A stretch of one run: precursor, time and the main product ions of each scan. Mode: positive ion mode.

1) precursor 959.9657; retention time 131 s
#Peak m/z | Abundance
959.963 | 100
958.015 | 18
661.687 | 17
622.027 | 13
685.637 | 12
790.983 | 12
949.982 | 11
677.980 | 11
725.818 | 10
941.478 | 10
327.054 | 9
772.674 | 8
591.792 | 8
610.020 | 8
673.816 | 7
902.036 | 7
707.222 | 7
812.672 | 7
657.967 | 5
690.390 | 3

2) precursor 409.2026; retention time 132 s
#Peak m/z | Abundance
409.203 | 100
389.849 | 11
357.862 | 10
368.875 | 9
232.942 | 8
393.247 | 8
390.899 | 8
269.036 | 7
316.880 | 7
347.175 | 7
351.060 | 7
406.926 | 6
336.872 | 6
254.963 | 5
388.904 | 5
281.073 | 5
250.106 | 5
354.851 | 4
368.226 | 4
247.143 | 4
293.157 | 4
347.909 | 4
407.187 | 4

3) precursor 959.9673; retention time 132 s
#Peak m/z | Abundance
959.968 | 100
955.708 | 19
691.427 | 19
839.261 | 18
957.971 | 15
859.596 | 14
721.694 | 13
949.993 | 13
272.953 | 12
370.117 | 11
157.089 | 11
469.927 | 10
894.475 | 10
936.707 | 10
696.691 | 10
498.487 | 10
847.935 | 9
138.054 | 8
628.630 | 8
940.972 | 7
903.013 | 7
588.779 | 6
629.946 | 3

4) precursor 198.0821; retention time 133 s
#Peak m/z | Abundance
198.082 | 100
154.057 | 42
176.071 | 38
174.971 | 9
193.033 | 9
175.033 | 8
100.987 | 7
178.977 | 5
179.026 | 5
123.040 | 5
186.935 | 4
189.044 | 3
175.014 | 3

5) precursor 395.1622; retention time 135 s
#Peak m/z | Abundance
259.051 | 100
363.854 | 95
337.211 | 86
351.138 | 81
253.173 | 81
245.067 | 79
101.058 | 73
253.096 | 73
207.052 | 72
351.004 | 68
351.230 | 66
175.024 | 63
298.901 | 62
393.225 | 61
354.084 | 60
368.880 | 57
309.151 | 51
355.194 | 51
237.061 | 45
289.097 | 44
337.857 | 34
341.233 | 32
243.133 | 31
253.120 | 25
245.179 | 17
304.049 | 17

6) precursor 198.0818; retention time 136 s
#Peak m/z | Abundance
198.083 | 100
167.070 | 24
176.068 | 22
139.051 | 22
140.070 | 19
154.055 | 18
115.999 | 18
179.023 | 15
193.034 | 15
85.066 | 14
181.035 | 8

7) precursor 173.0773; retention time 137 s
#Peak m/z | Abundance
173.078 | 100
124.975 | 13
131.070 | 11
144.000 | 9
150.012 | 8
149.937 | 6

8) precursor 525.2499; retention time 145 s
#Peak m/z | Abundance
525.251 | 100
493.232 | 11
410.951 | 8
285.045 | 7
319.078 | 7
442.357 | 7
398.775 | 6
220.062 | 6
507.148 | 6
507.797 | 6
245.100 | 6
523.263 | 6
391.254 | 5
432.162 | 5
284.110 | 5
482.517 | 5
475.320 | 5
522.279 | 4
498.987 | 3
211.103 | 2
235.102 | 2
393.294 | 2
448.913 | 2
143.080 | 1
204.074 | 1
462.314 | 1
518.151 | 1
399.010 | 1

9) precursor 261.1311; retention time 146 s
#Peak m/z | Abundance
261.133 | 100
226.159 | 12
169.036 | 11
228.939 | 7
244.145 | 7
116.069 | 7
189.044 | 6
117.995 | 2

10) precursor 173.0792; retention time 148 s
#Peak m/z | Abundance
173.078 | 100
132.099 | 28
156.960 | 23
155.104 | 20
119.959 | 13
113.095 | 13
117.855 | 4

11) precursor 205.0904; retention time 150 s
#Peak m/z | Abundance
205.094 | 100
161.068 | 43
101.994 | 11
183.075 | 11
136.053 | 10
196.089 | 9
108.053 | 8
189.044 | 8
183.827 | 3
185.175 | 2

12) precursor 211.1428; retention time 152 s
#Peak m/z | Abundance
195.121 | 100
186.970 | 56
167.010 | 49
86.955 | 48
147.914 | 22
183.810 | 16

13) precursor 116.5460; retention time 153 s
#Peak m/z | Abundance
95.928 | 100

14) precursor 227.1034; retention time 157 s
#Peak m/z | Abundance
227.102 | 100
183.078 | 40
205.091 | 27
225.066 | 24
209.081 | 14
173.129 | 14
161.062 | 12
214.073 | 12
208.056 | 10
191.139 | 9
163.953 | 9
207.947 | 6
207.068 | 3
196.078 | 3
131.028 | 2

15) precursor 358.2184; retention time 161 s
#Peak m/z | Abundance
298.199 | 100
347.881 | 75
227.999 | 71
225.074 | 65
200.138 | 64
187.090 | 60
311.110 | 52
336.956 | 51
337.073 | 50
223.102 | 45
129.097 | 45
339.214 | 43
201.127 | 42
253.007 | 38
293.185 | 31
331.162 | 28
272.002 | 27
275.883 | 22
339.947 | 14
200.169 | 8

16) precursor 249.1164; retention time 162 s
#Peak m/z | Abundance
249.116 | 100
227.104 | 21
233.069 | 6
205.090 | 6
161.064 | 6
183.078 | 4
207.054 | 4
189.042 | 4
196.087 | 2
174.070 | 2
218.098 | 1
234.073 | 1
197.084 | 1
163.030 | 1
133.085 | 1
225.060 | 1
242.119 | 1
184.087 | 1

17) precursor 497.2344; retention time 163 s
#Peak m/z | Abundance
497.239 | 100
495.242 | 35
437.116 | 9
173.090 | 7
394.098 | 7
486.729 | 6
111.043 | 6
427.840 | 6
489.804 | 6
472.698 | 6
338.209 | 5
233.932 | 5
86.104 | 5
155.033 | 5
365.124 | 5
430.400 | 5
273.163 | 5
483.318 | 5
389.422 | 5
437.230 | 5
451.946 | 5
281.182 | 5
409.058 | 4
335.852 | 4
326.146 | 4
482.295 | 4
438.236 | 4
411.082 | 4

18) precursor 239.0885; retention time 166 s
#Peak m/z | Abundance
239.091 | 100
133.074 | 10
195.118 | 9
227.076 | 8
236.949 | 8
210.081 | 8
181.053 | 7
223.047 | 7
175.104 | 6
198.958 | 5
193.130 | 5
178.112 | 3
200.948 | 3

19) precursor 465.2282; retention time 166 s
#Peak m/z | Abundance
465.230 | 100
428.859 | 15
441.672 | 12
129.100 | 12
449.033 | 11
406.866 | 11
378.747 | 11
390.236 | 10
133.093 | 10
390.903 | 10
446.239 | 10
309.026 | 10
385.143 | 9
254.879 | 9
287.108 | 9
448.815 | 9
463.225 | 9
353.994 | 9
368.887 | 8
267.167 | 8
430.850 | 8
324.843 | 8
200.144 | 8
249.898 | 7
268.084 | 7
457.882 | 7
322.025 | 7
301.107 | 7

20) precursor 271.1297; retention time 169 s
#Peak m/z | Abundance
271.131 | 100
249.119 | 17
251.076 | 7
227.104 | 7
196.082 | 6
207.053 | 6
233.072 | 5
218.097 | 4
252.961 | 3
209.090 | 3
262.124 | 3
205.086 | 3
161.059 | 3
174.985 | 3
198.094 | 3
189.037 | 3
160.057 | 2
253.970 | 2
116.069 | 2
183.076 | 2
198.928 | 2
206.096 | 2
225.127 | 2
237.221 | 2
230.038 | 2
193.065 | 2
240.110 | 2
252.083 | 2

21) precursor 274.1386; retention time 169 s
#Peak m/z | Abundance
274.137 | 100
272.188 | 43
226.981 | 42
110.043 | 36
265.142 | 33
125.058 | 31
220.129 | 30
175.124 | 29
227.022 | 27
257.964 | 24
237.042 | 22
139.110 | 21
214.129 | 21
217.013 | 20
268.081 | 8
257.245 | 6

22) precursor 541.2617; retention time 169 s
#Peak m/z | Abundance
541.258 | 100
539.267 | 77
516.490 | 18
507.991 | 12
527.505 | 12
181.051 | 9
499.984 | 9
299.937 | 9
233.979 | 8
507.495 | 8
192.111 | 7
507.123 | 7
330.088 | 7
363.191 | 7
245.900 | 7
416.092 | 7
404.864 | 7
433.943 | 7
343.099 | 6
212.910 | 6
377.465 | 6
481.258 | 6
319.954 | 6
454.934 | 6
519.499 | 6
381.004 | 5
436.905 | 5
498.503 | 5

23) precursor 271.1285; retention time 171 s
#Peak m/z | Abundance
198.932 | 100
234.947 | 79
216.938 | 51
269.094 | 50
252.131 | 49
228.893 | 48
252.957 | 45
248.015 | 44
227.111 | 40
173.097 | 39
176.984 | 38
251.126 | 38
213.013 | 35
215.107 | 35
174.992 | 14
226.100 | 14

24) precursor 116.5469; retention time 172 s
#Peak m/z | Abundance
93.039 | 100
99.005 | 69

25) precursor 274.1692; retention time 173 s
#Peak m/z | Abundance
133.086 | 100
177.111 | 42
257.963 | 26
252.962 | 21
240.946 | 20
263.149 | 19
89.081 | 19
120.079 | 18
133.057 | 17
89.058 | 16
269.012 | 16
168.924 | 15
244.014 | 15
129.053 | 14
221.138 | 14
257.261 | 12
176.946 | 12
255.908 | 9
230.960 | 4
127.160 | 3

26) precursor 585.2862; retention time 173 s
#Peak m/z | Abundance
585.290 | 100
583.291 | 22
550.296 | 4
477.464 | 4
181.041 | 4
277.145 | 3
565.269 | 3
391.856 | 3
293.144 | 3
547.997 | 3
165.048 | 3
335.109 | 3
479.876 | 3
337.195 | 3
486.112 | 3
143.112 | 2
307.146 | 2
327.891 | 2
389.149 | 2
393.200 | 2
448.863 | 2
495.138 | 2
582.958 | 2
402.133 | 2
163.074 | 2
448.949 | 2
502.994 | 2
325.114 | 2

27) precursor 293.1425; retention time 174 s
#Peak m/z | Abundance
293.142 | 100
157.085 | 41
251.079 | 22
143.093 | 13
188.101 | 11
205.094 | 11
260.066 | 11
158.084 | 9
235.075 | 9
266.159 | 8
251.026 | 8
262.065 | 8
166.085 | 8
241.044 | 7
181.051 | 7
266.952 | 7
174.071 | 7
213.111 | 7
237.031 | 6
264.073 | 6
212.923 | 6
225.127 | 6
194.909 | 6
208.048 | 5
207.053 | 5
291.181 | 5
189.045 | 5
134.081 | 5

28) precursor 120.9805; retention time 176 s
#Peak m/z | Abundance
84.960 | 100
88.024 | 92
120.980 | 75
84.986 | 44
102.966 | 36

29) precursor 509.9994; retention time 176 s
#Peak m/z | Abundance
498.486 | 100
507.492 | 97
451.506 | 33
446.932 | 25
183.174 | 24
158.137 | 24
434.080 | 24
426.279 | 23
491.113 | 23
205.012 | 22
410.973 | 22
320.920 | 22
448.292 | 21
500.486 | 20
298.679 | 20
422.258 | 19
213.194 | 19
429.010 | 19
507.234 | 19
248.911 | 17
392.860 | 17
500.978 | 17
284.198 | 16
465.120 | 15
498.435 | 15
227.926 | 15
201.080 | 14
475.823 | 14

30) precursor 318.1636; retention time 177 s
#Peak m/z | Abundance
318.164 | 100
316.158 | 3
193.062 | 2
192.067 | 1
313.821 | 1
198.079 | 1
241.934 | 1
297.111 | 1
177.112 | 1
278.099 | 1
316.656 | 1
205.927 | 1
193.092 | 1
232.936 | 1
303.065 | 1
149.033 | 1
157.086 | 1
178.116 | 1
308.159 | 1
219.083 | 1
258.080 | 1
284.078 | 1
89.060 | 1
133.082 | 1
281.085 | 1
183.030 | 1
189.046 | 1
307.127 | 1

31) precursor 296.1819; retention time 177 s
#Peak m/z | Abundance
89.060 | 100
133.087 | 54
177.115 | 29
221.137 | 10
258.228 | 5
178.107 | 5
283.177 | 5
195.131 | 4
274.006 | 4
137.097 | 4
212.922 | 4
283.242 | 4
134.095 | 4
253.200 | 4
279.024 | 4
155.096 | 4
195.102 | 3
210.094 | 3
247.122 | 3
247.174 | 3
123.113 | 3
265.162 | 3
266.164 | 3
115.038 | 3

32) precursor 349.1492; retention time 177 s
#Peak m/z | Abundance
326.148 | 100
326.650 | 30
189.040 | 12
251.077 | 12
277.091 | 9
315.151 | 8
225.059 | 7
207.049 | 7
233.071 | 7
316.153 | 6
278.104 | 6
328.140 | 6
327.158 | 6
349.147 | 6
101.062 | 5
304.139 | 5
279.096 | 5
228.924 | 5
253.085 | 5
289.936 | 5
327.656 | 4
229.140 | 4
315.657 | 4
275.991 | 4
321.121 | 4
181.043 | 4
163.028 | 4
137.051 | 3

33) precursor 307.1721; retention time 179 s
#Peak m/z | Abundance
305.160 | 100
133.085 | 28
290.897 | 22
89.060 | 19
287.116 | 19
262.057 | 18
287.145 | 15
177.001 | 14
215.126 | 14
258.972 | 14
211.065 | 13
291.195 | 12
191.058 | 11
283.189 | 11
151.105 | 9
177.123 | 8
258.938 | 8
175.795 | 6
272.882 | 4

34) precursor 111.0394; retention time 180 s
#Peak m/z | Abundance
97.030 | 100
92.984 | 55
75.941 | 54

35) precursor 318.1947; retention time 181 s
#Peak m/z | Abundance
133.086 | 100
177.111 | 77
89.061 | 54
146.096 | 12
90.063 | 11
199.118 | 10
216.086 | 9
155.098 | 9
231.074 | 8
124.081 | 7
318.191 | 7
195.120 | 7
221.134 | 6
178.118 | 6
179.140 | 6
223.153 | 6
297.097 | 6
296.185 | 6
102.070 | 6
134.092 | 6
283.188 | 6
209.038 | 5
298.927 | 5
213.925 | 5
116.990 | 5
181.046 | 5
279.105 | 4
175.107 | 4

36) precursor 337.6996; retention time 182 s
#Peak m/z | Abundance
133.085 | 100
89.060 | 81
315.155 | 65
166.092 | 64
329.686 | 60
189.049 | 55
218.099 | 55
321.121 | 52
293.144 | 51
329.182 | 47
196.084 | 45
188.103 | 39
278.103 | 33
251.080 | 32
240.113 | 32
183.078 | 29
277.091 | 26
177.110 | 25
227.107 | 25
210.116 | 24
316.168 | 23
207.049 | 22
249.114 | 22
254.140 | 22
283.177 | 21
232.128 | 21
178.113 | 19
303.117 | 19

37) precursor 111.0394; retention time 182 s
#Peak m/z | Abundance
97.029 | 100
88.020 | 88
96.009 | 79
87.004 | 69
107.923 | 11

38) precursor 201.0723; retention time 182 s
#Peak m/z | Abundance
201.074 | 100
101.949 | 8
196.988 | 6
176.968 | 6
194.996 | 5
159.974 | 4
177.979 | 4
163.043 | 3
141.156 | 2
182.982 | 2

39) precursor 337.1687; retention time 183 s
#Peak m/z | Abundance
337.169 | 100
166.090 | 23
133.084 | 22
218.093 | 16
177.117 | 14
189.045 | 13
262.123 | 13
89.063 | 11
161.062 | 11
233.071 | 10
333.968 | 10
227.104 | 10
276.909 | 10
315.657 | 10
240.078 | 10
315.153 | 10
329.196 | 9
196.090 | 9
236.161 | 9
303.153 | 8
321.135 | 8
277.095 | 8
207.057 | 7
190.999 | 7
213.080 | 7
333.225 | 7
290.968 | 7
308.914 | 7

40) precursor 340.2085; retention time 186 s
#Peak m/z | Abundance
133.085 | 100
89.060 | 68
177.112 | 48
221.138 | 14
327.198 | 12
283.174 | 12
155.099 | 8
87.047 | 6
200.127 | 6
284.183 | 6
263.077 | 5
89.086 | 5
305.108 | 4
131.074 | 4
221.085 | 4
237.138 | 4
117.090 | 4
146.091 | 4
177.155 | 4
246.199 | 4
134.089 | 4
312.880 | 4
199.132 | 4
328.201 | 4
268.952 | 4
175.097 | 4
281.152 | 3
107.068 | 3

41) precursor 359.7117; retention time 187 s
#Peak m/z | Abundance
199.181 | 100
133.083 | 98
351.201 | 94
337.665 | 89
263.076 | 88
188.102 | 80
200.188 | 80
227.178 | 79
196.085 | 67
298.178 | 62
240.117 | 58
89.061 | 53
131.071 | 52
277.089 | 51
177.108 | 49
207.052 | 49
245.073 | 49
281.098 | 49
108.075 | 45
210.120 | 45
228.176 | 43
271.915 | 41
218.094 | 39
167.067 | 39
243.130 | 39
210.043 | 37
227.071 | 37
246.088 | 37

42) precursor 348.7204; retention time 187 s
#Peak m/z | Abundance
133.084 | 100
89.059 | 86
253.113 | 36
177.089 | 36
188.104 | 35
131.070 | 34
299.903 | 33
151.098 | 32
306.901 | 31
272.154 | 30
287.198 | 29
237.970 | 28
232.132 | 27
333.225 | 27
155.094 | 26
177.111 | 26
334.974 | 25
202.105 | 24
291.878 | 23
231.079 | 21
255.057 | 21
303.045 | 21
172.104 | 21
265.159 | 20
221.134 | 20
229.034 | 20
347.120 | 19
213.079 | 19

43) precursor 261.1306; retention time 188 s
#Peak m/z | Abundance
261.134 | 100
216.056 | 5
247.003 | 4
133.111 | 4
227.052 | 3
243.151 | 3
190.042 | 3
245.055 | 2
163.072 | 1

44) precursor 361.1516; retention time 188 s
#Peak m/z | Abundance
133.085 | 100
89.060 | 47
177.110 | 46
361.150 | 26
303.172 | 15
263.083 | 13
221.140 | 13
245.063 | 13
239.151 | 12
115.075 | 11
210.117 | 9
187.122 | 9
295.189 | 9
102.070 | 8
167.115 | 8
327.194 | 8
133.062 | 8
90.062 | 8
243.016 | 8
318.121 | 7
227.019 | 7
243.154 | 7
124.079 | 7
131.073 | 6
134.093 | 6
237.020 | 6
266.169 | 6
265.162 | 6

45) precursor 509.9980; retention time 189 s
#Peak m/z | Abundance
507.499 | 100
508.002 | 55
508.492 | 33
395.485 | 26
402.779 | 21
508.326 | 18
229.983 | 18
240.898 | 18
498.482 | 17
505.965 | 17
499.007 | 16
140.064 | 15
492.818 | 15
313.863 | 14
361.888 | 14
343.924 | 13
259.096 | 13
181.042 | 13
339.327 | 13
299.930 | 13
501.470 | 12
451.954 | 12
271.151 | 12
498.176 | 12
366.806 | 11
506.325 | 11
394.095 | 10
378.107 | 10

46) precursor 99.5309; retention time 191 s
#Peak m/z | Abundance
99.530 | 100
88.022 | 26
91.026 | 23
90.527 | 7

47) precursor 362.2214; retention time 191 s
#Peak m/z | Abundance
326.229 | 100
133.087 | 80
95.083 | 23
181.048 | 21
308.230 | 21
177.114 | 19
141.091 | 17
263.091 | 17
87.048 | 14
305.169 | 13
165.050 | 13
327.230 | 13
358.997 | 13
191.059 | 13
89.061 | 12
326.379 | 11
326.281 | 11
338.895 | 11
316.058 | 11
242.940 | 11
314.180 | 10
191.180 | 10
233.186 | 9
309.226 | 9
146.815 | 8
296.221 | 7
328.188 | 7
191.140 | 6

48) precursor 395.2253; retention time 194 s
#Peak m/z | Abundance
133.086 | 100
89.060 | 84
177.112 | 34
232.127 | 15
265.167 | 13
221.144 | 11
179.120 | 11
90.061 | 11
239.151 | 10
166.096 | 9
178.113 | 8
199.097 | 8
351.700 | 8
175.092 | 7
232.053 | 7
175.180 | 7
393.206 | 7
243.120 | 7
290.807 | 7
144.080 | 7
155.097 | 7
319.875 | 7
298.164 | 6
349.110 | 6
240.151 | 6
284.177 | 6
185.129 | 6
351.205 | 6

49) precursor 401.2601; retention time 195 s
#Peak m/z | Abundance
188.103 | 100
133.089 | 84
295.826 | 67
329.019 | 61
362.833 | 59
239.152 | 58
395.219 | 57
218.095 | 54
141.065 | 54
381.193 | 50
380.379 | 45
284.929 | 44
384.415 | 44
169.014 | 43
323.120 | 41
205.038 | 40
381.686 | 40
87.041 | 36
271.135 | 35
330.375 | 34
197.128 | 33
233.063 | 33
221.103 | 31
212.123 | 29
225.150 | 26
229.078 | 26
287.069 | 26
321.869 | 26

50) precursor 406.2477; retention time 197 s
#Peak m/z | Abundance
133.086 | 100
177.113 | 64
89.060 | 52
265.165 | 14
327.195 | 9
221.141 | 8
283.174 | 8
134.094 | 6
239.157 | 6
311.208 | 6
133.118 | 6
164.106 | 6
107.088 | 6
321.942 | 5
234.045 | 5
199.124 | 5
135.090 | 5
223.158 | 5
383.107 | 5
87.045 | 5
219.122 | 5
190.120 | 5
155.099 | 5
384.748 | 5
361.251 | 5
227.001 | 4
243.152 | 4
314.879 | 4

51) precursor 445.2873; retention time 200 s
#Peak m/z | Abundance
133.087 | 100
177.111 | 82
439.250 | 79
89.062 | 63
239.149 | 31
188.105 | 31
254.146 | 29
232.127 | 28
428.274 | 18
218.099 | 18
331.174 | 18
233.071 | 17
240.105 | 17
283.182 | 16
102.071 | 15
437.284 | 14
87.046 | 14
197.104 | 13
440.255 | 13
265.166 | 13
394.201 | 12
419.229 | 12
436.775 | 12
417.243 | 12
305.168 | 12
274.177 | 11
391.186 | 11
144.076 | 11

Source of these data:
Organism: Homo sapiens
MS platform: maXis
Study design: Skin swabs from healthy women were analysed by LC-MS/MS to study chemical changes on facial skin relevant to a beauty product. Samples come from several skin sites (A and B series, sites 01-03) across panelists and plates, with blanks and a reference personal care product.
Method: C18 reverse phase, ESI positive, maXis
Clinical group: healthy
Material: facial skin swab
Extract: ethanol-water 1:1
Title: Shiseido skin samples
